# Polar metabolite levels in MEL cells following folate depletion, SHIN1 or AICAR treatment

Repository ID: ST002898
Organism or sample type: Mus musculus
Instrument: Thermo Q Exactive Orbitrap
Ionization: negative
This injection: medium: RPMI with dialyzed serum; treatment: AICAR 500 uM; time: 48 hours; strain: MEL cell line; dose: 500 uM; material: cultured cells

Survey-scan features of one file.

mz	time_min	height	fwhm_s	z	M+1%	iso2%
291.035	5.28	8.6e4	65	-	-	-
236.077	5.28	8.0e4	56	-	-	-
226.083	5.28	7.9e4	14	-	-	-
98.025	5.31	6.6e5	49	-	-	-
157.013	5.31	4.9e5	17	-	-	-
110.025	5.31	4.7e5	70	-	-	-
239.067	5.31	4.2e5	52	-	-	-
116.035	5.31	2.7e5	69	-	-	-
96.977	5.31	2.4e5	66	-	-	-
259.045	5.31	2.1e5	42	-	-	-
272.041	5.31	1.5e5	66	-	-	-
275.040	5.31	1.4e5	55	-	-	-
229.035	5.31	1.1e5	32	-	-	-
201.051	5.31	1.1e5	17	-	-	-
124.040	5.31	9.6e4	76	-	-	-
123.902	5.31	7.8e4	112	-	-	-
399.068	5.31	7.8e4	32	-	-	-
406.080	5.33	2.7e5	14	-	-	-
346.058	5.33	2.1e5	30	-	-	-
491.084	5.33	9.3e4	27	-	-	-
143.035	5.33	7.8e4	62	-	-	-
288.053	5.36	3.5e5	29	-	-	-
230.067	5.36	2.8e5	44	-	-	-
362.072	5.36	9.8e4	62	-	-	-
230.030	5.38	2.2e5	46	-	-	-
247.045	5.38	1.4e5	58	-	-	-
214.083	5.38	1.0e5	53	-	-	-
287.057	5.38	8.5e4	22	-	-	-
405.083	5.38	7.4e4	13	-	-	-
245.077	5.40	5.4e5	19	1	9	-
153.067	5.40	2.6e5	19	-	-	-
251.003	5.40	1.9e5	16	-	-	-
175.049	5.40	9.3e4	17	-	-	-
363.056	5.40	8.7e4	60	-	-	-
294.179	5.40	7.8e4	93	-	-	-
220.046	5.43	1.1e6	68	-	-	-
130.051	5.43	5.2e5	19	-	-	-
288.041	5.43	4.3e5	16	-	-	-
200.056	5.43	3.5e5	20	-	-	-
247.063	5.43	3.3e5	9	-	-	-
275.057	5.43	2.3e5	13	-	-	-
260.040	5.43	2.1e5	23	-	-	-
188.020	5.43	1.8e5	110	-	-	-
302.069	5.43	1.7e5	14	-	-	-
184.025	5.43	1.4e5	99	-	-	-
164.056	5.43	8.0e4	94	-	-	-
347.042	5.45	5.4e5	14	1	11	-
303.053	5.45	4.7e5	10	-	-	-
81.046	5.45	2.7e5	16	-	-	-
373.089	5.45	2.4e5	76	1	25	-
141.030	5.45	2.2e5	26	-	-	-
246.061	5.45	2.1e5	65	-	-	-
152.035	5.45	1.4e5	23	-	-	-
212.056	5.45	1.4e5	62	-	-	-
187.072	5.45	1.2e5	24	-	-	-
346.046	5.45	1.0e5	13	-	-	-
242.030	5.45	9.6e4	52	-	-	-
173.026	5.45	8.9e4	14	-	-	-
74.025	5.45	8.2e4	63	-	-	-
144.975	5.45	7.7e4	112	-	-	-
217.052	5.48	3.6e5	7	-	-	-
318.051	5.48	2.7e5	13	-	-	-
245.047	5.48	2.1e5	14	-	-	-
182.046	5.48	1.5e5	24	-	-	-
231.062	5.48	1.2e5	22	-	-	-
211.024	5.48	1.2e5	42	-	-	-
213.040	5.48	1.1e5	39	-	-	-
113.996	5.48	1.0e5	56	-	-	-
292.056	5.48	9.1e4	22	-	-	-
154.947	5.48	8.2e4	34	-	-	-
181.014	5.48	7.5e4	52	-	-	-
290.068	5.48	7.5e4	29	-	-	-
413.112	5.50	2.2e5	11	-	-	-
221.049	5.50	9.8e4	40	-	-	-
225.051	5.52	2.6e5	21	-	-	-
103.999	5.52	1.5e5	99	-	-	-
290.057	5.52	9.0e4	37	-	-	-
131.084	5.52	8.0e4	20	-	-	-
144.006	5.55	4.2e5	105	-	-	-
318.063	5.55	3.9e5	36	-	-	-
185.056	5.55	2.0e5	53	-	-	-
270.025	5.55	1.3e5	42	-	-	-
479.127	5.55	1.2e5	23	-	-	-
412.128	5.55	1.2e5	17	-	-	-
99.020	5.55	1.1e5	16	-	-	-
163.015	5.55	1.1e5	16	-	-	-
478.142	5.55	1.0e5	20	-	-	-
376.052	5.55	8.7e4	46	-	-	-
170.009	5.55	8.6e4	72	-	-	-
238.127	5.55	7.6e4	73	-	-	-
304.036	5.55	7.4e4	45	-	-	-
331.078	5.57	4.0e5	53	-	-	-
136.101	5.57	3.2e5	19	-	-	-
193.071	5.57	1.7e5	16	-	-	-
257.100	5.57	1.5e5	20	-	-	-
126.044	5.57	9.6e4	19	-	-	-
443.117	5.57	7.4e4	17	-	-	-
320.084	5.60	6.8e5	19	-	-	-
258.086	5.60	4.2e5	17	-	-	-
391.110	5.60	3.2e5	17	1	14	-
399.096	5.60	2.3e5	13	1	21	-
157.062	5.60	1.2e5	14	-	-	-
385.117	5.60	1.1e5	13	-	-	-
361.100	5.60	8.7e4	16	-	-	-
100.985	5.62	5.8e5	130	-	-	-
293.051	5.62	4.9e5	65	-	-	-
293.065	5.62	1.6e5	19	-	-	-
402.103	5.62	1.0e5	22	-	-	-
456.105	5.62	9.7e4	19	-	-	-
295.045	5.62	9.7e4	20	-	-	-
434.116	5.62	9.1e4	17	-	-	-
523.170	5.64	4.9e5	16	1	21	-
127.003	5.64	2.4e5	59	-	-	-
522.174	5.64	1.2e5	13	-	-	-
346.100	5.64	8.0e4	19	-	-	-
515.185	5.67	9.5e5	14	1	20	-
421.121	5.67	7.9e5	17	1	19	4
457.101	5.67	4.6e5	17	-	-	-
449.116	5.67	3.6e5	17	1	20	-
257.075	5.67	2.2e5	17	-	-	-
257.077	5.67	1.8e5	17	-	-	-
419.106	5.67	1.3e5	13	-	-	-
323.061	5.67	1.2e5	24	-	-	-
477.111	5.67	1.0e5	19	-	-	-
401.095	5.67	9.4e4	11	-	-	-
503.107	5.67	8.8e4	17	-	-	-
257.107	5.67	7.7e4	14	-	-	-
379.073	5.67	7.5e4	14	-	-	-
313.041	5.67	7.3e4	45	-	-	-
429.107	5.69	1.0e6	17	1	15	-
305.032	5.69	3.1e5	72	-	-	-
104.035	5.69	3.0e5	14	-	-	-
231.031	5.69	2.7e5	32	-	-	-
232.046	5.69	2.5e5	23	-	-	-
428.110	5.69	2.4e5	17	-	-	-
179.056	5.69	1.9e5	124	-	-	-
355.106	5.69	1.3e5	17	-	-	-
445.101	5.69	1.1e5	14	-	-	-
537.166	5.69	1.0e5	14	-	-	-
401.112	5.69	9.7e4	16	-	-	-
276.053	5.69	8.0e4	14	-	-	-
458.117	5.72	2.7e5	19	-	-	-
317.110	5.72	1.0e5	16	-	-	-
294.054	5.72	7.8e4	46	-	-	-
88.004	5.76	5.6e5	68	-	-	-
380.047	5.76	1.6e5	65	-	-	-
158.993	5.76	1.1e5	29	-	-	-
112.988	5.76	8.2e4	13	-	-	-
215.056	5.79	7.1e4	47	-	-	-
316.031	5.81	7.2e4	59	-	-	-
256.046	5.84	4.4e5	62	-	-	-
154.051	5.84	9.9e4	71	-	-	-
373.041	5.86	4.8e5	50	-	-	-
270.061	5.86	1.6e5	29	-	-	-
116.959	5.91	1.1e5	109	-	-	-
184.061	5.91	8.3e4	23	-	-	-
346.041	5.93	3.0e5	62	-	-	-
171.041	5.93	2.4e5	19	-	-	-
160.061	5.93	1.5e5	73	-	-	-
169.062	5.93	1.5e5	86	-	-	-
118.998	5.93	9.1e4	79	-	-	-
388.052	5.96	8.7e4	68	-	-	-
130.082	5.96	7.4e4	16	-	-	-
130.092	6.00	8.5e4	17	-	-	-
201.040	6.00	8.4e4	46	-	-	-
159.030	6.03	2.3e5	26	-	-	-
206.067	6.03	1.9e5	49	-	-	-
261.061	6.05	2.3e5	30	-	-	-
351.056	6.05	7.2e4	27	-	-	-
111.009	6.08	1.0e6	13	-	-	-
372.971	6.08	1.2e5	53	-	-	-
237.025	6.08	1.2e5	68	-	-	-
130.093	6.08	9.0e4	9	-	-	-
91.028	6.08	7.1e4	76	-	-	-
85.029	6.10	4.7e5	22	-	-	-
390.067	6.12	9.1e4	35	-	-	-
185.020	6.15	3.9e5	68	1	10	-
198.040	6.17	2.1e5	85	-	-	-
412.073	6.17	9.9e4	32	-	-	-
112.988	6.20	9.6e5	13	-	-	-
156.030	6.20	9.3e5	62	1	7	-
391.032	6.20	4.8e5	22	-	-	-
231.014	6.20	2.5e5	52	-	-	-
411.041	6.20	2.4e5	30	1	20	-
275.057	6.20	1.8e5	17	-	-	-
280.030	6.20	7.4e4	26	-	-	-
379.032	6.20	7.3e4	16	-	-	-
321.046	6.20	7.2e4	33	-	-	-
85.029	6.22	6.9e5	23	1	4	-
226.996	6.22	6.5e5	27	1	8	-
349.058	6.22	6.1e5	14	1	13	-
102.019	6.22	5.0e5	27	-	-	-
141.019	6.22	3.3e5	20	-	-	-
364.052	6.22	2.8e5	32	1	25	-
368.047	6.22	2.3e5	24	-	-	-
83.014	6.22	2.2e5	29	-	-	-
281.014	6.22	1.1e5	23	-	-	-
381.031	6.22	1.1e5	26	-	-	-
410.058	6.22	7.8e4	26	-	-	-
347.025	6.24	1.0e6	23	1	14	-
